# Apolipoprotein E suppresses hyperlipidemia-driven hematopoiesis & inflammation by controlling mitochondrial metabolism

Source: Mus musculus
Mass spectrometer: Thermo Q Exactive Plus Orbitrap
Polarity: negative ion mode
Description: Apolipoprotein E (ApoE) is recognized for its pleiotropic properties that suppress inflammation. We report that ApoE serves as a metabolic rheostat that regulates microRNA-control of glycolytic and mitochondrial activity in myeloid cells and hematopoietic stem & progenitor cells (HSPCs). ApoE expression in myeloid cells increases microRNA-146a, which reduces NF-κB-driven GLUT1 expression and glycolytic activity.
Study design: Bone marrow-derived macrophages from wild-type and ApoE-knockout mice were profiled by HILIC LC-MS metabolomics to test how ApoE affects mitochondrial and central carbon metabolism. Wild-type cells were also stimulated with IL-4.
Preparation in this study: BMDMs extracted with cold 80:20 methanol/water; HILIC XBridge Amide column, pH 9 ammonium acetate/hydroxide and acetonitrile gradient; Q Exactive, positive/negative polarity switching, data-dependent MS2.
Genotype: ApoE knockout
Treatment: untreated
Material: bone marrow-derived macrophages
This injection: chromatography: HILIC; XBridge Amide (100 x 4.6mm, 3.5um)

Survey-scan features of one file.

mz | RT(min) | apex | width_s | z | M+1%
219.139 | 3.58 | 1.8e5 | 8 | - | -
477.177 | 3.58 | 1.7e5 | 17 | - | -
375.203 | 3.58 | 1.6e5 | 13 | - | -
421.245 | 3.58 | 1.4e5 | 12 | - | -
343.140 | 3.58 | 1.1e5 | 15 | - | -
377.219 | 3.58 | 1.1e5 | 12 | - | -
453.133 | 3.58 | 1.0e5 | 12 | - | -
159.870 | 3.58 | 8.2e4 | 12 | - | -
337.201 | 3.58 | 8.1e4 | 10 | - | -
211.098 | 3.58 | 7.9e4 | 25 | - | -
387.239 | 3.58 | 7.8e4 | 8 | - | -
401.255 | 3.58 | 6.9e4 | 10 | - | -
353.174 | 3.58 | 6.8e4 | 7 | - | -
852.620 | 3.61 | 4.0e5 | 8 | - | -
313.202 | 3.61 | 3.6e5 | 20 | - | -
315.160 | 3.61 | 3.1e5 | 15 | - | -
195.030 | 3.61 | 2.5e5 | 8 | - | -
207.012 | 3.61 | 2.5e5 | 8 | - | -
417.156 | 3.61 | 1.7e5 | 17 | - | -
325.239 | 3.61 | 1.4e5 | 22 | - | -
305.197 | 3.61 | 1.4e5 | 20 | - | -
258.179 | 3.61 | 1.3e5 | 17 | - | -
353.233 | 3.61 | 1.3e5 | 12 | - | -
263.186 | 3.61 | 1.0e5 | 8 | - | -
379.216 | 3.61 | 8.8e4 | 7 | - | -
160.912 | 3.61 | 8.8e4 | 26 | - | -
433.245 | 3.61 | 7.6e4 | 8 | - | -
351.184 | 3.61 | 7.6e4 | 8 | - | -
228.133 | 3.61 | 7.6e4 | 22 | - | -
357.265 | 3.61 | 6.8e4 | 10 | - | -
260.122 | 3.61 | 6.1e4 | 10 | - | -
313.181 | 3.64 | 5.6e5 | 8 | - | -
866.599 | 3.64 | 4.4e5 | 8 | 1 | 56
114.936 | 3.64 | 4.3e5 | 15 | - | -
868.614 | 3.64 | 3.0e5 | 8 | 1 | 52
269.116 | 3.64 | 2.7e5 | 8 | - | -
127.897 | 3.64 | 2.3e5 | 33 | - | -
171.147 | 3.64 | 1.9e5 | 7 | - | -
295.134 | 3.64 | 1.8e5 | 10 | - | -
116.935 | 3.64 | 1.7e5 | 49 | - | -
